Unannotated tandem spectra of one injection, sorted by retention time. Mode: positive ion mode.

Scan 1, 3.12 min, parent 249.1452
249.146  100, 237.105  7, 235.061  8, 233.151  8, 189.150  8, 175.106  7, 155.097  6, 147.070  9, 145.109  7, 99.075  6

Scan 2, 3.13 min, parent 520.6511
199.125  18, 188.102  17, 177.110  85, 168.104  20, 155.097  20, 146.091  15, 133.082  100, 124.076  29, 102.064  34, 89.054  75

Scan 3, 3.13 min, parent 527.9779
526.283  37, 525.959  37, 525.294  44, 188.102  36, 177.111  59, 166.088  37, 155.096  35, 133.082  70, 102.065  45, 89.055  100

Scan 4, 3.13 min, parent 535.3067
533.283  17, 221.137  27, 199.122  17, 177.111  49, 166.088  20, 155.096  22, 133.082  100, 124.077  28, 102.064  38, 89.054  56

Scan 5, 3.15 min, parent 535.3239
533.271  28, 221.137  23, 199.123  20, 177.111  65, 166.086  22, 146.091  17, 133.082  100, 124.076  22, 102.064  47, 89.054  42

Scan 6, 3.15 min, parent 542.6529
540.956  32, 540.629  53, 337.104  80, 227.126  29, 177.110  82, 166.088  46, 155.097  26, 144.075  35, 133.083  100, 89.055  95

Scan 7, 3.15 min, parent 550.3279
338.105  33, 337.103  100, 233.080  28, 199.123  23, 177.111  85, 155.096  43, 133.081  74, 124.077  30, 102.063  28, 89.054  44

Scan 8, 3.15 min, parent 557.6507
555.639  30, 221.134  43, 210.114  26, 188.100  34, 177.111  53, 166.090  32, 144.073  29, 133.082  100, 124.077  38, 89.054  62

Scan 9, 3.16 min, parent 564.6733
338.112  21, 337.105  78, 221.136  39, 199.122  32, 177.110  76, 155.096  38, 133.082  100, 124.077  23, 89.055  79, 80.047  24

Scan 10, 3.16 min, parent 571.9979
570.318  53, 569.977  43, 232.126  59, 210.114  52, 177.110  72, 166.088  42, 144.072  64, 133.083  100, 124.076  39, 89.053  81

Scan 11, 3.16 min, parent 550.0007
548.283  9, 338.107  24, 337.103  100, 233.073  13, 221.141  7, 177.110  11, 133.083  30, 124.076  6, 89.053  14, 80.049  8

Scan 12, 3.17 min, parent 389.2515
389.250  100, 373.175  3, 369.131  2, 364.848  2, 357.124  2, 291.147  2, 253.138  2, 235.096  2, 207.101  2, 125.056  2

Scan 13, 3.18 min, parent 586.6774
583.379  45, 254.141  52, 221.137  46, 199.123  40, 177.111  53, 166.090  34, 144.074  45, 133.082  100, 124.078  36, 89.055  81

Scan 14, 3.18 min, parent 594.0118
221.138  45, 199.123  24, 177.111  65, 155.096  26, 146.089  25, 144.074  23, 133.082  100, 124.076  27, 89.054  45, 80.049  21

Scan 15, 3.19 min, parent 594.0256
591.251  25, 221.136  29, 199.124  44, 177.110  100, 155.103  21, 146.088  29, 133.084  90, 124.076  29, 89.054  70, 80.047  21

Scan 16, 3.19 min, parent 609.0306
243.152  33, 221.137  43, 188.101  30, 177.110  86, 168.107  29, 155.097  47, 146.089  42, 133.081  100, 102.063  48, 89.054  49

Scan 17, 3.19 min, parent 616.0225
614.006  48, 254.146  56, 232.127  43, 210.114  52, 188.104  63, 177.110  55, 166.089  94, 133.083  81, 124.078  40, 89.055  100

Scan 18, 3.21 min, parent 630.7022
629.021  42, 188.104  39, 178.113  39, 177.110  68, 175.095  43, 166.089  61, 155.097  45, 144.077  44, 133.081  90, 89.054  100

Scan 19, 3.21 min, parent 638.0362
635.375  28, 265.153  18, 232.128  22, 221.140  58, 199.123  33, 177.110  87, 155.098  38, 133.083  100, 124.076  25, 89.054  80

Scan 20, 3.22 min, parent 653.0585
651.373  12, 338.108  19, 337.104  100, 221.136  13, 199.124  13, 177.110  36, 166.086  9, 133.081  35, 124.077  13, 89.055  22

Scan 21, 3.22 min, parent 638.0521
636.382  26, 636.335  21, 635.370  51, 321.162  28, 221.136  69, 199.123  45, 177.110  52, 133.082  100, 124.075  33, 89.055  38

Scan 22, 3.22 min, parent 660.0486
660.040  100, 658.355  26, 351.215  52, 335.185  27, 232.125  30, 195.101  30, 177.110  65, 144.072  29, 133.084  67, 89.054  62

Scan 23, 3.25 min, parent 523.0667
521.313  62, 521.269  44, 221.137  23, 177.109  71, 146.092  21, 133.083  100, 124.078  34, 102.063  62, 89.053  93, 80.050  29

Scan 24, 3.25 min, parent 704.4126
702.400  44, 502.239  57, 501.232  72, 391.172  90, 389.187  100, 365.139  39, 262.114  40, 188.110  48, 177.111  43, 133.082  99

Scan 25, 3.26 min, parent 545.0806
337.104  100, 335.185  34, 177.108  64, 168.105  38, 155.097  32, 146.089  38, 133.083  94, 124.077  40, 102.062  30, 89.055  65

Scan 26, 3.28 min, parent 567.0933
565.361  36, 565.301  25, 337.107  24, 221.138  29, 177.110  68, 155.096  31, 146.092  36, 133.082  100, 124.077  28, 89.054  62

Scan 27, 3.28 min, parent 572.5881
365.139  63, 199.123  43, 188.103  69, 177.109  93, 155.097  46, 144.076  58, 133.083  90, 124.077  58, 89.055  100, 80.049  38

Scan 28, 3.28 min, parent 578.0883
365.137  23, 221.134  16, 177.110  64, 168.105  18, 155.096  39, 146.092  36, 133.083  100, 124.078  50, 102.063  31, 89.055  68

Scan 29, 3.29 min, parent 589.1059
221.138  19, 199.124  21, 177.110  67, 166.088  13, 155.098  27, 146.090  29, 133.083  100, 124.078  32, 102.063  24, 89.054  62

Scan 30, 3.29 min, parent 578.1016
575.319  30, 365.137  63, 337.102  36, 276.152  25, 177.110  42, 155.097  31, 133.082  100, 124.078  70, 89.055  59, 80.049  26

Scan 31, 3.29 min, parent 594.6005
232.129  19, 199.122  26, 177.109  51, 166.089  43, 155.099  29, 146.089  18, 144.076  32, 133.082  100, 124.076  30, 89.055  65

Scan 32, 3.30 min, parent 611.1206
609.328  25, 221.140  39, 177.110  65, 168.104  28, 155.096  36, 146.090  31, 133.082  100, 124.078  47, 102.062  24, 89.054  50

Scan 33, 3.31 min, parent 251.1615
251.160  100, 244.100  4, 241.119  5, 234.099  5, 233.152  11, 232.072  5, 169.082  4, 139.068  3, 131.082  4, 119.081  3

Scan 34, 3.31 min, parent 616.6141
540.006  26, 221.140  32, 210.114  28, 188.100  25, 177.110  76, 166.087  29, 155.098  25, 133.083  100, 124.079  41, 89.054  49

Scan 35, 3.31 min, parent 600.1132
598.352  24, 597.353  37, 199.125  37, 177.110  89, 155.098  27, 146.089  47, 133.083  94, 124.076  63, 102.065  36, 89.054  100

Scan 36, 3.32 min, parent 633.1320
243.153  21, 221.136  24, 199.125  27, 177.109  78, 168.104  23, 155.097  20, 146.090  35, 133.083  100, 102.062  23, 89.054  61

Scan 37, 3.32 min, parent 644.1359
221.139  46, 199.125  29, 188.100  32, 177.111  67, 155.095  47, 146.091  24, 133.082  100, 124.077  47, 102.062  34, 89.054  74

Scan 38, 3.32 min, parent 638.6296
635.351  48, 254.138  40, 221.137  68, 177.109  100, 146.090  55, 144.076  47, 133.082  75, 124.079  67, 102.062  48, 89.054  87

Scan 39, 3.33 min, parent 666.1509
221.137  41, 210.114  23, 199.124  39, 177.110  80, 175.093  22, 155.095  27, 146.090  29, 133.082  100, 124.078  47, 89.053  70

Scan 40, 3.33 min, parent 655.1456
338.107  34, 337.104  38, 221.138  51, 177.112  62, 168.104  29, 155.096  41, 133.083  100, 102.064  36, 89.053  66, 80.048  29

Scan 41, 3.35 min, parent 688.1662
265.161  31, 221.137  56, 188.101  25, 177.109  99, 166.089  24, 155.097  31, 146.090  35, 133.082  100, 124.077  32, 89.055  54

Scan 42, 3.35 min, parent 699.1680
457.181  31, 221.139  56, 190.120  36, 188.101  31, 177.110  87, 166.086  55, 133.082  100, 124.076  45, 102.062  29, 89.054  72

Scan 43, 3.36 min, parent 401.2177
399.193  40, 399.153  31, 387.241  44, 383.199  29, 245.140  57, 227.125  100, 217.142  29, 189.113  53, 171.098  49, 149.057  51

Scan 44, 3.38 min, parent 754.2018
427.227  58, 221.134  36, 199.124  27, 177.110  100, 155.097  24, 133.083  67, 124.077  23, 117.087  31, 89.054  78, 87.038  20

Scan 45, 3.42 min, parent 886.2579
886.259  100, 883.756  8, 221.136  14, 199.125  8, 177.112  30, 168.103  8, 166.086  9, 146.090  13, 133.082  42, 89.053  21

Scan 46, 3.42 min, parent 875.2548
875.248  100, 873.754  13, 873.019  12, 221.138  23, 188.100  14, 177.110  44, 155.097  11, 133.083  53, 124.078  11, 89.054  22

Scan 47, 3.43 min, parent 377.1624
295.087  4, 259.102  6, 258.101  100, 206.085  3, 197.082  5

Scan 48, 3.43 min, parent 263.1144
263.115  29, 261.109  100, 105.030  2

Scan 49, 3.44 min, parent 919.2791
919.268  100, 455.227  11, 309.188  10, 265.169  9, 243.148  10, 221.138  9, 177.111  22, 144.072  10, 133.084  29, 89.055  36

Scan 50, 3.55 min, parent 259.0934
259.093  100, 258.104  1

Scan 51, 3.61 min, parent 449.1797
449.179  100, 447.265  7, 447.237  9, 430.260  3, 411.232  4, 259.153  3, 249.145  3, 245.137  5, 241.143  3, 133.061  8

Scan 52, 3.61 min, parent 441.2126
439.277  16, 439.229  100, 409.263  21, 312.123  55, 280.152  23, 261.153  20, 233.078  70, 201.125  32, 143.080  16, 109.094  17

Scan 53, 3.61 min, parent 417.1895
417.188  100, 415.245  10, 415.206  11, 399.225  12, 261.111  6, 191.135  6, 175.110  5, 149.057  9, 125.095  7, 105.027  6

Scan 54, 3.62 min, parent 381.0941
381.095  100, 379.209  13, 345.251  5, 279.194  5, 233.077  28, 209.112  6, 193.115  6, 153.088  5, 149.051  5, 141.087  5

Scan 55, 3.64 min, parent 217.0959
207.116  57, 203.085  71, 199.128  45, 196.070  62, 195.044  59, 193.097  50, 185.094  79, 177.041  100, 175.168  38, 156.023  48

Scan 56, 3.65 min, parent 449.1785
449.179  100, 447.236  7, 333.093  3, 229.066  4, 194.090  3, 193.083  15, 150.061  5, 149.057  52, 149.022  25, 89.054  5

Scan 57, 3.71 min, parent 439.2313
439.230  100, 437.277  25, 437.243  19, 437.215  13, 436.274  28, 423.125  13, 419.291  8, 294.116  22, 285.021  9, 209.117  10

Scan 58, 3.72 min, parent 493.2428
493.242  100, 491.301  13, 491.257  7, 490.283  4, 477.320  2, 393.234  2, 309.163  2, 249.109  3, 175.108  2, 125.090  2

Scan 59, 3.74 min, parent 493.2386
493.241  100, 491.299  21, 491.254  15, 490.251  5, 475.268  4, 319.149  4, 284.154  5, 211.178  6, 157.103  4, 123.077  4

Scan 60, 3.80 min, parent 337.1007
337.105  100, 335.216  12, 335.181  5, 335.093  3, 328.150  1, 199.108  1, 193.087  1, 177.088  1, 171.094  2, 149.055  2

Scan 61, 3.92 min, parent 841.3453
841.345  100, 783.325  2, 782.323  5, 781.326  14, 722.317  3, 721.306  5, 662.284  1, 661.272  2, 400.221  1, 279.173  2

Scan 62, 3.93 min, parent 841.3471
841.346  100, 783.321  2, 782.326  6, 781.323  20, 722.303  2, 721.305  6, 661.274  2, 601.263  2, 339.195  3, 279.179  2

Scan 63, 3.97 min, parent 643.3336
641.283  100, 640.342  14, 625.313  18, 471.192  18, 453.176  34, 401.217  22, 383.215  17, 227.125  19, 171.134  14, 133.083  14

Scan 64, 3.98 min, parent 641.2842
641.285  100, 639.385  9, 639.334  17, 471.190  13, 454.178  11, 453.181  27, 397.150  10, 263.079  10, 227.128  16, 213.111  8

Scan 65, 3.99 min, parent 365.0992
365.099  100, 363.248  5, 363.216  4, 363.173  4, 255.071  3, 235.094  4, 211.093  3, 180.986  12, 165.090  3, 163.066  3

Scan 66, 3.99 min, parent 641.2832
641.279  100, 639.330  35, 638.374  15, 471.191  14, 454.184  13, 453.176  24, 323.171  9, 263.089  8, 227.126  16, 188.099  8

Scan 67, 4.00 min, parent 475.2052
475.205  100, 473.369  10, 473.326  10, 473.285  18, 473.245  16, 416.192  12, 415.190  20, 355.167  10, 163.073  56, 149.019  25

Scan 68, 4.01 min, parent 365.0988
365.101  100, 363.211  20, 311.128  11, 255.062  7, 237.051  14, 211.084  6, 198.998  14, 187.110  6, 180.987  45, 162.975  6

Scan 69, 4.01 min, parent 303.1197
303.122  100, 301.159  8, 240.269  8, 235.136  9, 230.989  9, 216.112  7, 213.095  7, 212.982  7, 167.132  6, 97.058  7

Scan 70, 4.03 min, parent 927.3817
927.383  100, 869.368  2, 868.365  7, 867.363  16, 808.337  1, 807.346  4, 747.327  2, 627.287  1, 567.256  1, 365.210  1

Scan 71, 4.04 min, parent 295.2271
295.226  100, 279.237  46, 278.216  10, 277.211  41, 261.221  24, 189.109  12, 153.091  11, 149.092  10, 133.111  10, 127.110  17

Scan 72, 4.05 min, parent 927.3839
927.383  100, 869.365  2, 868.358  4, 867.364  11, 808.341  1, 807.344  4, 687.293  1, 567.257  1, 365.213  1, 305.191  1

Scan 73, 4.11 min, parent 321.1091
321.112  100, 302.225  13, 301.223  12, 286.195  13, 273.183  11, 265.186  11, 232.125  12, 137.128  10, 127.066  10, 125.118  14

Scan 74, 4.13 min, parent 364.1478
345.272  62, 341.141  100, 305.142  65, 273.118  56, 237.108  87, 206.163  55, 149.026  58, 99.074  53, 83.043  53, 81.063  58

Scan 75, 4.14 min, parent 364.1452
359.146  58, 347.221  100, 341.134  55, 243.173  43, 197.076  45, 172.938  51, 153.097  41, 151.074  46, 121.099  58, 97.068  42

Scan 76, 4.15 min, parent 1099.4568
1099.455  100, 1095.500  2, 1041.447  2, 1040.443  4, 1039.435  7, 979.415  5, 919.409  1, 859.377  1, 537.284  2, 417.246  2

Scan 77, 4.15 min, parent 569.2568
569.260  100, 535.330  16, 403.205  14, 337.104  31, 311.148  16, 251.125  17, 227.126  14, 191.105  14, 149.055  28, 143.102  13

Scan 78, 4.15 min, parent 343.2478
343.244  12, 284.030  16, 283.026  91, 265.016  17, 238.998  11, 212.983  7, 163.071  20, 150.059  13, 149.057  100, 105.028  91

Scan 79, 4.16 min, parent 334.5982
285.064  8, 273.074  3, 267.053  5, 215.022  4, 197.010  10, 160.986  3, 151.062  4, 150.060  33, 149.057  100, 105.029  16

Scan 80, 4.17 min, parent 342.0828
342.082  17, 340.114  16, 285.030  10, 284.032  13, 283.027  92, 265.017  18, 239.000  12, 163.074  13, 149.057  100, 105.028  91

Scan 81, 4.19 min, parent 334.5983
285.063  5, 267.051  10, 215.022  8, 197.013  4, 178.999  7, 160.988  8, 151.065  4, 150.060  26, 149.057  100, 105.029  27

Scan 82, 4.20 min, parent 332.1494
150.061  10, 149.057  100, 105.029  5

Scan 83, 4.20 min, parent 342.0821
342.082  17, 340.112  12, 285.024  9, 284.028  13, 283.027  80, 265.015  23, 238.998  17, 163.073  23, 149.057  100, 105.029  90

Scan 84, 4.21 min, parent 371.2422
371.244  100, 369.383  16, 268.264  9, 245.066  7, 227.129  7, 189.109  27, 171.101  13, 149.056  28, 127.108  31, 125.091  9

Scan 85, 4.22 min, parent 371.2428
371.243  100, 299.097  6, 268.261  7, 227.124  8, 189.110  25, 171.100  8, 149.054  23, 127.109  7, 125.093  8, 97.096  6

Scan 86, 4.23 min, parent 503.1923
501.318  3, 501.275  2, 337.128  16, 294.106  2, 293.100  9, 193.084  17, 150.060  10, 149.057  100, 105.029  7, 99.037  3

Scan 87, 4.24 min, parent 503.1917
501.321  3, 501.282  2, 338.132  3, 337.127  11, 293.102  7, 194.086  3, 193.085  27, 150.061  12, 149.057  100, 105.028  5

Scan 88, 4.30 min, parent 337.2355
337.234  100, 335.219  6

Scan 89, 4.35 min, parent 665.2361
663.433  4, 353.123  4, 352.123  22, 351.120  100, 338.105  17, 337.103  71, 335.127  3, 227.198  4, 221.139  4, 89.055  3

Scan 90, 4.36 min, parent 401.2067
401.206  100, 399.309  24, 399.236  12, 399.112  11, 302.298  9, 226.160  8, 184.067  8, 163.073  12, 149.055  11, 109.095  7

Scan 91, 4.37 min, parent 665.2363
663.424  12, 663.379  6, 663.337  4, 662.388  3, 352.123  22, 351.120  100, 338.109  17, 337.105  71, 133.084  8, 89.055  4

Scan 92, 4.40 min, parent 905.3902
905.387  100, 903.498  9, 902.984  5, 902.505  4, 901.559  6, 845.370  20, 785.338  7, 595.271  5, 485.252  5, 133.084  4

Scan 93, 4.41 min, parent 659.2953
657.398  4, 346.179  20, 345.230  3, 345.180  100, 338.107  7, 337.106  15, 155.096  3, 133.082  10, 124.076  6, 89.054  8

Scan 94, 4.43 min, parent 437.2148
437.213  100, 435.315  9, 435.274  26, 419.278  8, 406.161  9, 311.136  9, 180.987  11, 141.054  10, 125.094  11, 81.063  8

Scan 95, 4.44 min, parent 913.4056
913.399  100, 911.516  12, 911.446  6, 910.550  4, 909.491  6, 853.400  8, 797.306  5, 467.237  4, 415.213  12, 249.162  5

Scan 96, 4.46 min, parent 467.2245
467.224  100, 465.283  19, 465.250  6, 449.323  5, 407.198  10, 325.175  5, 261.106  7, 221.117  7, 209.081  6, 89.051  5

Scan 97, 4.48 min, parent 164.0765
164.076  28, 106.032  8, 105.029  100

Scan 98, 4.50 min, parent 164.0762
164.077  29, 106.032  8, 105.029  100

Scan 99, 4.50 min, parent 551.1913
549.335  3, 548.372  4, 385.128  2, 342.104  2, 341.102  8, 194.087  5, 193.085  36, 150.061  11, 149.057  100, 105.030  7

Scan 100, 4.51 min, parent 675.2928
367.142  2, 366.139  23, 365.136  100, 337.104  9, 334.148  3, 333.146  12, 133.083  2

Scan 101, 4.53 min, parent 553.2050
553.203  100, 551.654  7, 551.580  4, 551.321  13, 550.633  3, 431.166  3, 333.092  6, 149.056  8, 133.082  3, 89.056  3

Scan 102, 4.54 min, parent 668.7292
668.725  100, 667.063  29, 666.723  14, 291.232  7, 254.144  7, 221.137  6, 177.113  8, 144.074  6, 133.081  11, 89.055  8

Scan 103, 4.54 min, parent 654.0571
654.049  100, 652.387  24, 652.043  9, 188.101  9, 177.110  15, 166.087  7, 144.074  9, 133.082  19, 124.076  7, 89.055  11

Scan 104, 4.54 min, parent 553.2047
553.204  100, 551.652  16, 551.322  23, 550.626  5, 431.164  4, 388.309  7, 333.095  5, 177.110  7, 133.080  4, 89.054  5

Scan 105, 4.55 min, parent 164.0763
164.077  34, 106.032  13, 105.029  100

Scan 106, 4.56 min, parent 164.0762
164.076  39, 106.033  11, 105.029  100

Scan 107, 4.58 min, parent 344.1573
164.076  11, 163.073  100, 105.029  14

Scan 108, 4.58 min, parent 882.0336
882.028  100, 880.050  11, 879.549  18, 879.047  20, 878.522  5, 849.019  4, 291.231  4, 177.110  6, 133.083  8, 89.054  6

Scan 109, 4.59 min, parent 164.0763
164.076  37, 106.032  9, 105.029  100

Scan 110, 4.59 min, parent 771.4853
769.983  37, 769.480  68, 768.977  68, 768.458  39, 291.232  45, 247.206  29, 221.138  46, 177.110  92, 133.082  100, 89.055  52

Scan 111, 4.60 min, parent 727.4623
725.455  37, 724.953  47, 291.232  44, 265.165  36, 243.151  35, 221.138  65, 199.124  43, 177.110  89, 133.082  100, 89.055  49

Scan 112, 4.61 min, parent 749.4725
747.470  65, 746.964  65, 746.438  47, 291.232  43, 265.165  34, 221.137  49, 199.124  32, 177.110  76, 133.082  100, 89.054  51

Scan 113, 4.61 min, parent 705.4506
366.140  19, 365.136  100, 221.138  3, 177.110  4, 163.073  2, 133.083  4, 89.054  2

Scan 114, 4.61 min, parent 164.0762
164.076  32, 106.033  13, 105.029  100

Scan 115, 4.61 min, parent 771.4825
769.481  80, 768.977  100, 768.450  37, 291.232  48, 265.163  24, 243.152  28, 221.136  51, 177.110  89, 133.082  93, 89.054  60

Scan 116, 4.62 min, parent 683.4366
681.430  39, 680.927  51, 291.231  43, 265.164  36, 243.152  38, 221.137  59, 199.124  50, 177.110  97, 133.083  100, 89.055  51

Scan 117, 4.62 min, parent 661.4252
658.913  31, 658.385  25, 291.233  35, 243.152  32, 221.137  51, 199.124  38, 177.111  80, 155.097  34, 133.083  100, 89.054  68

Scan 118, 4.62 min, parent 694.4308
694.432  60, 291.231  75, 247.204  37, 232.129  35, 210.115  34, 188.101  45, 177.110  66, 166.088  47, 133.082  100, 89.054  68

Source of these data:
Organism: Homo sapiens
Acquired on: maXis
Clinical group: healthy
Material: skin
Title: DrugMetabolism
Repository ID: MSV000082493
